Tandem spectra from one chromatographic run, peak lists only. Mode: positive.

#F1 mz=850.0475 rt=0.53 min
# s, > 50 %
808.000
# m, 15–50 %
809.015
# w, ≤ 15 %
175.988; 185.951; 212.916; 243.943; 245.939; 246.922; 675.982; 850.049

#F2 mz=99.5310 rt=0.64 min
# s, > 50 %
88.022; 97.030
# m, 15–50 %
80.974; 96.010

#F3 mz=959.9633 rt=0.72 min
# s, > 50 %
957.994
# m, 15–50 %
229.923; 230.932; 246.928; 250.916; 268.920; 299.937; 431.945; 825.968; 922.005

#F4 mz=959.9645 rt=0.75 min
# s, > 50 %
957.999
# m, 15–50 %
98.998; 229.922; 247.923; 292.985; 297.929; 472.943; 503.126; 509.013; 922.021

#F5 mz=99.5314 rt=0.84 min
# s, > 50 %
78.919; 88.023
# m, 15–50 %
97.027

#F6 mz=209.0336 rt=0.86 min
# s, > 50 %
84.960
# m, 15–50 %
102.973; 181.038
# w, ≤ 15 %
101.985; 126.999; 142.983; 145.956; 151.029; 162.975; 166.989

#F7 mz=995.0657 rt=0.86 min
# s, > 50 %
922.004
# m, 15–50 %
229.920; 789.996; 923.002
# w, ≤ 15 %
76.076; 246.926; 317.944; 565.951; 677.980; 766.970

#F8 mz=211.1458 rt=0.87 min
# s, > 50 %
86.091; 97.101; 98.999; 118.962; 125.974; 126.950; 126.997; 155.151; 183.150; 185.028

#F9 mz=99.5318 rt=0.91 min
# s, > 50 %
88.024; 97.028
# m, 15–50 %
90.950; 98.031

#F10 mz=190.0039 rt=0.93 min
# s, > 50 %
84.961
# m, 15–50 %
102.973; 125.986; 143.998; 162.970
# w, ≤ 15 %
144.958; 152.958; 163.030; 180.980; 181.036

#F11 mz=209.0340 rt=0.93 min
# s, > 50 %
84.959
# m, 15–50 %
98.954; 102.972; 126.952; 144.965; 162.966; 163.028; 183.148; 184.995
# w, ≤ 15 %
106.965

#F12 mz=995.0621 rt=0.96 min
# s, > 50 %
922.009
# m, 15–50 %
229.924; 247.935; 923.010
# w, ≤ 15 %
77.917; 228.914; 321.933; 657.990; 677.988; 789.963

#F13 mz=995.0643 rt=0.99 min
# s, > 50 %
922.008
# m, 15–50 %
923.005
# w, ≤ 15 %
211.953; 229.930; 247.942; 374.996; 454.725; 590.855; 677.967; 791.009

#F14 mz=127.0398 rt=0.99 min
# s, > 50 %
84.960; 127.041
# m, 15–50 %
99.003; 109.028
# w, ≤ 15 %
82.011; 84.934; 92.899; 101.940; 102.972; 118.998

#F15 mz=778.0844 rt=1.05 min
# s, > 50 %
693.992
# m, 15–50 %
449.974; 736.034
# w, ≤ 15 %
228.974; 241.966; 243.955; 254.850; 403.247; 561.975; 684.915

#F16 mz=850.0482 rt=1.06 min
# s, > 50 %
807.999
# m, 15–50 %
850.053
# w, ≤ 15 %
183.960; 227.931; 228.909; 245.936; 319.940; 543.962; 675.983; 808.995

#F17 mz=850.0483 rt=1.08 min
# s, > 50 %
808.001
# m, 15–50 %
809.004
# w, ≤ 15 %
95.011; 175.989; 227.932; 246.925; 254.975; 675.979; 807.867; 850.047

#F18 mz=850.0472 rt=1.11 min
# s, > 50 %
808.000
# m, 15–50 %
245.940; 809.010
# w, ≤ 15 %
227.927; 228.913; 319.934; 543.964; 655.971; 675.979; 850.045

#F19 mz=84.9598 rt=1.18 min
# s, > 50 %
84.960
# w, ≤ 15 %
84.044; 84.080; 85.040

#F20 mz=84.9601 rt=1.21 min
# s, > 50 %
84.959
# m, 15–50 %
84.045; 84.080

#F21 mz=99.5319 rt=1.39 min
# s, > 50 %
88.023; 97.029
# m, 15–50 %
80.991

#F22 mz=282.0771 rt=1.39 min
# s, > 50 %
238.090; 282.079
# m, 15–50 %
154.065; 182.060; 210.055
# w, ≤ 15 %
84.961; 178.016; 182.040; 210.089; 239.091

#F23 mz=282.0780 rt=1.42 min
# s, > 50 %
282.076
# m, 15–50 %
154.065; 182.061; 210.065; 210.095; 238.085
# w, ≤ 15 %
149.045; 155.072; 188.987; 194.058

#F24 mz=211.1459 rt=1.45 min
# s, > 50 %
211.147
# m, 15–50 %
105.934; 165.007
# w, ≤ 15 %
83.085; 127.000; 153.022; 162.972; 163.085; 168.104; 181.042

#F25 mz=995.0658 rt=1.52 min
# s, > 50 %
922.010
# m, 15–50 %
923.006
# w, ≤ 15 %
76.083; 229.919; 256.971; 301.929; 321.933; 484.751; 713.710; 891.945

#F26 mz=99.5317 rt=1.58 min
# s, > 50 %
98.986
# m, 15–50 %
99.048

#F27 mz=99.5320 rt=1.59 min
# s, > 50 %
80.992; 82.067; 88.024; 97.027

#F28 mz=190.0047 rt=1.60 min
# s, > 50 %
84.959
# m, 15–50 %
125.986; 163.027
# w, ≤ 15 %
88.955; 109.102; 114.950; 122.013; 143.999; 144.031; 144.959

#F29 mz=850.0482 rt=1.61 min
# s, > 50 %
808.005
# w, ≤ 15 %
227.925; 245.937; 247.933; 431.957; 451.956; 675.980; 807.905; 808.997; 850.054

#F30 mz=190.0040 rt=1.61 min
# s, > 50 %
84.960
# w, ≤ 15 %
80.990; 100.967; 118.947; 124.001; 125.935; 126.996; 143.997; 163.029; 181.032

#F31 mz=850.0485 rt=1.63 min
# s, > 50 %
808.000
# m, 15–50 %
675.987; 809.013
# w, ≤ 15 %
227.931; 228.911; 245.939; 299.926; 440.995; 451.956; 850.056

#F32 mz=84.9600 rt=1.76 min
# s, > 50 %
84.960
# m, 15–50 %
84.045

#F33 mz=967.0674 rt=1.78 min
# s, > 50 %
922.011
# m, 15–50 %
229.924; 677.977
# w, ≤ 15 %
238.960; 248.927; 250.913; 286.338; 321.933; 789.979; 923.024

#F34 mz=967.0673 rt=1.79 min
# s, > 50 %
922.010
# m, 15–50 %
923.002
# w, ≤ 15 %
175.989; 229.922; 367.125; 565.976; 677.977; 678.966; 789.997; 921.917

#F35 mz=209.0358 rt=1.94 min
# s, > 50 %
84.960
# m, 15–50 %
138.961; 144.962; 148.974; 163.031; 199.048
# w, ≤ 15 %
102.969; 119.942; 154.077; 188.027

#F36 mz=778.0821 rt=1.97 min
# s, > 50 %
693.987
# m, 15–50 %
98.026; 155.002; 225.929; 487.896; 580.956; 591.266; 594.076; 736.037; 736.060

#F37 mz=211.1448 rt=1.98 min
# s, > 50 %
211.143
# m, 15–50 %
84.961; 99.002
# w, ≤ 15 %
93.071; 100.991; 108.987; 131.953; 143.999; 144.966; 183.018

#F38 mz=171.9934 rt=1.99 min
# s, > 50 %
84.961
# m, 15–50 %
102.974; 109.100
# w, ≤ 15 %
107.090; 110.980; 116.967; 126.953; 144.000; 153.092; 155.107

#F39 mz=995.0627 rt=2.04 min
# s, > 50 %
922.011
# m, 15–50 %
923.014
# w, ≤ 15 %
175.988; 186.959; 227.929; 247.932; 433.943; 505.987; 677.963; 786.383

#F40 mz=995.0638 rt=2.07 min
# s, > 50 %
922.002
# w, ≤ 15 %
149.940; 171.032; 245.940; 246.922; 321.935; 566.914; 713.750; 789.989; 923.022

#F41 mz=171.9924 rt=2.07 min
# s, > 50 %
84.961
# m, 15–50 %
109.102; 125.988; 126.096; 144.001; 152.956
# w, ≤ 15 %
81.062; 84.984; 134.943; 154.019

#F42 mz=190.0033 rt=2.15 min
# s, > 50 %
84.960
# m, 15–50 %
125.988
# w, ≤ 15 %
83.048; 102.974; 120.979; 144.001; 144.958; 147.049; 163.035; 175.052

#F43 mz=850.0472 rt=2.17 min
# s, > 50 %
807.999
# w, ≤ 15 %
212.916; 227.926; 245.938; 248.915; 299.928; 655.976; 675.976; 809.005; 850.043

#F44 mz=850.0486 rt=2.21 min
# s, > 50 %
808.003
# w, ≤ 15 %
185.950; 227.929; 228.910; 245.935; 563.962; 675.985; 807.924; 808.997; 850.042

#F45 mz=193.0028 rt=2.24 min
# s, > 50 %
84.960; 193.004
# m, 15–50 %
100.971; 128.950; 128.985; 135.044; 146.994; 158.085; 164.984; 174.996

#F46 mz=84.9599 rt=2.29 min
# s, > 50 %
84.960
# w, ≤ 15 %
84.045; 84.078; 84.172

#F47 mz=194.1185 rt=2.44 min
# s, > 50 %
194.120
# m, 15–50 %
135.046
# w, ≤ 15 %
82.948; 107.050; 134.995; 149.105; 151.019; 183.002; 183.021; 185.020

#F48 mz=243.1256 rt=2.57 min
# s, > 50 %
243.125
# w, ≤ 15 %
133.077; 157.088; 158.085; 161.069; 173.112; 177.979; 198.108; 215.131; 216.124

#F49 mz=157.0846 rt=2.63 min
# s, > 50 %
157.085
# w, ≤ 15 %
80.945; 86.060; 97.070; 100.075; 115.959; 123.079; 133.972; 139.074; 148.971

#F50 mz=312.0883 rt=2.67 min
# s, > 50 %
182.061; 210.057; 312.089
# m, 15–50 %
254.048
# w, ≤ 15 %
102.082; 154.068; 183.068; 207.067; 211.062; 235.059

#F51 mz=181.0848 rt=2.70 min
# s, > 50 %
181.086
# m, 15–50 %
123.042
# w, ≤ 15 %
81.075; 97.969; 113.964; 129.070; 133.057; 141.960; 159.971; 165.096

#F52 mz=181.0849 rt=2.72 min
# s, > 50 %
123.042; 181.085
# m, 15–50 %
159.971
# w, ≤ 15 %
85.082; 97.968; 101.023; 111.970; 148.976; 153.141; 158.014

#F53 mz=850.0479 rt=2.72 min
# s, > 50 %
808.003
# m, 15–50 %
675.987; 809.007; 850.057
# w, ≤ 15 %
227.930; 232.917; 245.936; 299.927; 321.930; 695.983

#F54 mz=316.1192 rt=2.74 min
# s, > 50 %
198.092; 240.104; 272.130
# m, 15–50 %
212.107; 316.118
# w, ≤ 15 %
170.064; 170.099; 184.075; 199.097; 273.136

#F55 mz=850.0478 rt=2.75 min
# s, > 50 %
807.999
# m, 15–50 %
675.970; 809.009
# w, ≤ 15 %
227.924; 236.961; 245.935; 246.926; 543.957; 655.966; 850.053

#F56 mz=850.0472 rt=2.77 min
# s, > 50 %
808.002
# m, 15–50 %
245.937; 808.998
# w, ≤ 15 %
227.927; 319.934; 320.919; 451.954; 675.977; 676.970; 850.056

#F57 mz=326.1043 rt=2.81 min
# s, > 50 %
326.104
# m, 15–50 %
182.061; 210.056; 268.059; 282.077
# w, ≤ 15 %
154.065; 183.065; 200.073; 208.038; 254.045

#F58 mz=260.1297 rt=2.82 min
# s, > 50 %
228.104
# m, 15–50 %
184.075; 229.104
# w, ≤ 15 %
170.058; 172.076; 172.111; 198.091; 199.101; 200.076; 200.108

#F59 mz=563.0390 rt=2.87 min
# s, > 50 %
293.017
# m, 15–50 %
156.013; 271.033
# w, ≤ 15 %
108.044; 290.014; 294.023; 295.014; 311.021; 345.001; 363.013

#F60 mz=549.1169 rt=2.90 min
# s, > 50 %
279.093
# m, 15–50 %
124.087; 204.045
# w, ≤ 15 %
108.045; 156.013; 186.035; 280.094; 281.089

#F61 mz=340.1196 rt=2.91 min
# s, > 50 %
182.061; 282.078; 340.119
# m, 15–50 %
210.056
# w, ≤ 15 %
154.067; 183.063; 186.056; 207.069; 254.046; 283.081

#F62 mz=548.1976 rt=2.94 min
# s, > 50 %
238.088
# m, 15–50 %
182.060; 210.092; 239.090; 270.113; 548.199
# w, ≤ 15 %
210.055; 211.094; 481.004; 507.504

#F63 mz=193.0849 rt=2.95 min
# s, > 50 %
193.087
# w, ≤ 15 %
93.057; 97.934; 109.067; 135.045; 135.089; 147.005; 150.088; 153.933; 168.972

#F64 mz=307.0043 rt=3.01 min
# s, > 50 %
182.062; 238.087; 307.008
# m, 15–50 %
154.066; 178.074; 183.068; 191.087; 210.057; 215.089; 282.070

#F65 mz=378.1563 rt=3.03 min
# s, > 50 %
332.115
# m, 15–50 %
228.064; 254.085; 255.093; 333.116; 378.154
# w, ≤ 15 %
178.085; 200.101; 300.087; 300.125

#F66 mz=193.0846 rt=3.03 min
# s, > 50 %
193.087
# m, 15–50 %
91.055; 92.951; 105.034; 132.978; 133.923; 135.059; 147.066; 167.085; 181.034

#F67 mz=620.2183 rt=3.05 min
# s, > 50 %
245.939; 296.095; 297.096; 620.224
# m, 15–50 %
227.928; 246.923; 290.929; 310.108; 331.954; 540.001

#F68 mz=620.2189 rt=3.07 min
# s, > 50 %
296.095; 620.221
# m, 15–50 %
210.091; 238.086; 243.941; 245.939; 246.920; 310.112; 474.155; 540.001

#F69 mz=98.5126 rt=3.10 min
# s, > 50 %
87.004; 96.010
# m, 15–50 %
88.024
# w, ≤ 15 %
76.021; 77.000; 95.010; 95.968; 96.093

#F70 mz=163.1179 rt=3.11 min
# s, > 50 %
89.058; 95.008; 145.103; 163.114
# m, 15–50 %
81.003; 84.957; 128.097; 137.056; 149.062; 160.067

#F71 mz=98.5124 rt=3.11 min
# s, > 50 %
87.005; 96.010
# m, 15–50 %
78.001; 88.023
# w, ≤ 15 %
79.015; 86.005; 90.946; 95.011

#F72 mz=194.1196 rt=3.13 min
# s, > 50 %
194.118
# m, 15–50 %
136.047; 151.107
# w, ≤ 15 %
77.043; 80.049; 118.941; 135.123; 136.060; 138.066; 172.955

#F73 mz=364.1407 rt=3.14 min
# s, > 50 %
364.141
# m, 15–50 %
176.107; 222.114
# w, ≤ 15 %
148.076; 192.104; 194.085; 204.106; 223.151; 250.113; 316.079

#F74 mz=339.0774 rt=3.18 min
# s, > 50 %
154.063; 339.079
# m, 15–50 %
96.045; 126.072; 155.065; 156.077; 178.092; 182.067; 210.057; 321.153

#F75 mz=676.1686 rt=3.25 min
# s, > 50 %
333.065; 366.097
# m, 15–50 %
367.099
# w, ≤ 15 %
137.067; 338.833; 368.122; 484.742; 511.294; 594.020; 647.232

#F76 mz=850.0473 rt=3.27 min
# s, > 50 %
808.002
# w, ≤ 15 %
175.991; 228.913; 236.962; 243.941; 245.941; 675.953; 807.905; 809.003; 850.039

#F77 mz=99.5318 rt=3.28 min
# s, > 50 %
87.005; 96.011
# m, 15–50 %
76.018; 82.981; 84.079; 91.060; 97.010
# w, ≤ 15 %
90.950

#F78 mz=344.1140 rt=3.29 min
# s, > 50 %
298.074; 316.085
# m, 15–50 %
299.075
# w, ≤ 15 %
130.066; 172.078; 196.078; 214.086; 317.086; 342.103; 344.112

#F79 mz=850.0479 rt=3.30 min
# s, > 50 %
807.996
# m, 15–50 %
808.999
# w, ≤ 15 %
212.915; 227.929; 228.913; 244.923; 245.941; 563.960; 675.989; 676.976

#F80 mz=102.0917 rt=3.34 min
# s, > 50 %
88.023; 97.029; 102.092
# m, 15–50 %
79.018
# w, ≤ 15 %
75.010; 89.027; 98.023; 100.004

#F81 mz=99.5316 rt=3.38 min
# s, > 50 %
87.004
# m, 15–50 %
83.084; 85.022; 94.029; 96.009

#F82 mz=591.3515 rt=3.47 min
# s, > 50 %
278.192
# m, 15–50 %
279.195
# w, ≤ 15 %
91.055; 105.070; 117.071; 191.087; 205.103; 218.111; 233.134

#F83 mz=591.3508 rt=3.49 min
# s, > 50 %
278.193
# m, 15–50 %
233.132; 279.197
# w, ≤ 15 %
91.055; 117.071; 155.087; 179.088; 191.085; 203.089; 205.102

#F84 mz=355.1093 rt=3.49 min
# s, > 50 %
259.120; 305.067
# m, 15–50 %
229.069; 243.103; 244.094; 260.125; 307.068; 313.104
# w, ≤ 15 %
183.040; 257.107

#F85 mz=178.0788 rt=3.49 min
# s, > 50 %
178.080
# m, 15–50 %
99.003; 119.087; 128.950; 135.081; 147.034; 148.991; 160.975; 169.023; 172.961

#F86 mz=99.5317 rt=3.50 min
# s, > 50 %
87.004; 88.023; 96.011
# m, 15–50 %
76.021; 79.017; 97.010; 97.028
# w, ≤ 15 %
77.999; 82.064; 95.025

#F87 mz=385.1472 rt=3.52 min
# s, > 50 %
198.105
# m, 15–50 %
200.120; 214.104; 262.071; 319.168
# w, ≤ 15 %
122.072; 183.087; 200.099; 201.121; 220.929

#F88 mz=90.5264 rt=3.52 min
# s, > 50 %
88.023
# m, 15–50 %
79.018; 85.521

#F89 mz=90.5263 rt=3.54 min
# s, > 50 %
88.023
# m, 15–50 %
79.017
# w, ≤ 15 %
86.018; 87.003

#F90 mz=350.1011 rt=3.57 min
# s, > 50 %
350.100
# w, ≤ 15 %
164.951; 190.063; 194.025; 240.145; 251.167; 292.962; 321.157; 331.021; 348.087

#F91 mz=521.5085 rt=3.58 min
# s, > 50 %
507.502
# m, 15–50 %
207.007; 233.139; 250.915; 395.660; 404.498; 432.482; 451.496; 451.987; 498.490

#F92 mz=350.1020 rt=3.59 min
# s, > 50 %
131.006; 165.004; 182.997; 237.962; 244.062; 251.082; 269.038; 285.865; 348.094
# m, 15–50 %
134.991

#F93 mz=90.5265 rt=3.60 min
# s, > 50 %
79.018; 88.024
# m, 15–50 %
81.937; 86.019

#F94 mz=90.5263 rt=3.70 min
# s, > 50 %
88.023
# m, 15–50 %
79.018; 87.004
# w, ≤ 15 %
76.020; 81.938; 86.001; 87.931

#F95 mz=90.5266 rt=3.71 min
# s, > 50 %
88.022
# m, 15–50 %
79.019; 87.004
# w, ≤ 15 %
77.998; 84.957; 85.023

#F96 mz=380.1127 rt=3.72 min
# s, > 50 %
380.116
# w, ≤ 15 %
93.070; 97.066; 134.926; 164.955; 199.067; 281.084; 328.990; 333.126; 337.089

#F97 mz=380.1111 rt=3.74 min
# s, > 50 %
380.114
# m, 15–50 %
80.948; 251.987; 293.142; 299.977; 319.077; 320.827
# w, ≤ 15 %
161.943; 219.071; 230.088

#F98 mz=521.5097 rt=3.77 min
# s, > 50 %
451.494; 498.491
# m, 15–50 %
247.935; 267.999; 307.180; 395.480; 452.506; 480.481; 507.500; 508.008

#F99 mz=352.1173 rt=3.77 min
# s, > 50 %
352.114
# m, 15–50 %
316.981
# w, ≤ 15 %
84.959; 91.054; 123.074; 218.036; 223.097; 248.061; 260.123; 313.961

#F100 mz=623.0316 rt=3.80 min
# s, > 50 %
228.910; 243.941; 245.934; 267.946
# m, 15–50 %
229.929; 246.924; 247.933; 393.981; 455.984; 540.026

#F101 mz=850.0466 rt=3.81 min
# s, > 50 %
807.999
# m, 15–50 %
809.006
# w, ≤ 15 %
227.927; 236.959; 245.939; 299.932; 655.978; 675.988; 695.995; 850.049

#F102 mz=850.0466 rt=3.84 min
# s, > 50 %
808.000
# m, 15–50 %
809.006
# w, ≤ 15 %
165.945; 227.927; 228.911; 245.934; 246.918; 299.934; 656.978; 675.986

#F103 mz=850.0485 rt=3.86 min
# s, > 50 %
807.998
# m, 15–50 %
227.926; 809.004
# w, ≤ 15 %
185.949; 212.918; 228.914; 245.938; 436.945; 451.966; 675.971

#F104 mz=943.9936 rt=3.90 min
# s, > 50 %
943.990
# m, 15–50 %
209.119; 256.922; 258.863; 464.891; 782.767
# w, ≤ 15 %
78.963; 259.996; 264.895; 272.039

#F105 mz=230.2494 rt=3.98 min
# s, > 50 %
230.250
# m, 15–50 %
99.054
# w, ≤ 15 %
121.106; 130.012; 130.032; 139.110; 152.952; 166.955; 197.091; 207.006

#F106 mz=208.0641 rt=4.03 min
# s, > 50 %
184.113; 208.063
# m, 15–50 %
131.000; 197.056
# w, ≤ 15 %
151.128; 166.949; 184.035; 185.115; 188.053; 206.062

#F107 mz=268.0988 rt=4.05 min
# s, > 50 %
268.095
# m, 15–50 %
184.115; 212.106
# w, ≤ 15 %
135.076; 140.004; 163.036; 167.070; 183.979; 214.017; 238.982

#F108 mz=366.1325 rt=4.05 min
# s, > 50 %
366.137
# m, 15–50 %
132.989
# w, ≤ 15 %
84.959; 155.116; 172.925; 287.197; 311.854; 325.959; 344.394; 359.904

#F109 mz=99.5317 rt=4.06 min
# s, > 50 %
79.017; 87.004; 88.023; 96.008
# m, 15–50 %
76.021; 78.000; 88.005; 97.010; 97.033; 98.005

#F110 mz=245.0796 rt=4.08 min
# s, > 50 %
245.081
# m, 15–50 %
83.087; 110.073; 124.082; 126.969; 130.887; 161.016; 162.999; 177.009; 241.971

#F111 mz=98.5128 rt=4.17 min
# s, > 50 %
87.004; 96.009
# m, 15–50 %
85.025; 94.028; 97.009

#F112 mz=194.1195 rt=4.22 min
# s, > 50 %
194.121
# m, 15–50 %
107.047; 135.046
# w, ≤ 15 %
83.026; 105.075; 136.049; 147.005; 149.104; 170.072; 183.020

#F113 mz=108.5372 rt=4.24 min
# s, > 50 %
87.004; 96.009
# m, 15–50 %
77.999; 82.994; 88.025; 95.013
# w, ≤ 15 %
94.030; 99.951; 104.015; 106.016

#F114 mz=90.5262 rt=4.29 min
# s, > 50 %
79.019
# m, 15–50 %
76.017; 85.025; 88.023
# w, ≤ 15 %
86.941; 87.002

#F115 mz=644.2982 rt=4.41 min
# s, > 50 %
268.099; 336.122
# m, 15–50 %
489.679; 490.182
# w, ≤ 15 %
184.113; 212.108; 269.102; 314.140; 328.104; 342.119

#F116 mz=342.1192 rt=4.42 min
# s, > 50 %
184.114; 268.099; 342.118
# m, 15–50 %
185.116; 280.066; 334.096
# w, ≤ 15 %
212.107; 328.105; 333.115; 333.301

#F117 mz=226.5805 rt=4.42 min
# s, > 50 %
184.114; 215.071
# m, 15–50 %
113.963; 204.066; 212.109; 213.070; 214.052
# w, ≤ 15 %
115.966; 200.038; 225.076

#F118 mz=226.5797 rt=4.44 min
# s, > 50 %
184.115; 215.072
# m, 15–50 %
84.959; 115.970; 116.970; 175.151; 200.036; 204.042; 212.110; 214.059

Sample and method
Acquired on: maXis
Preparation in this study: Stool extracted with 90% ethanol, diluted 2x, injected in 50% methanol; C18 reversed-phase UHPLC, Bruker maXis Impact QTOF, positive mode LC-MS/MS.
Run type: pooled QC
Project: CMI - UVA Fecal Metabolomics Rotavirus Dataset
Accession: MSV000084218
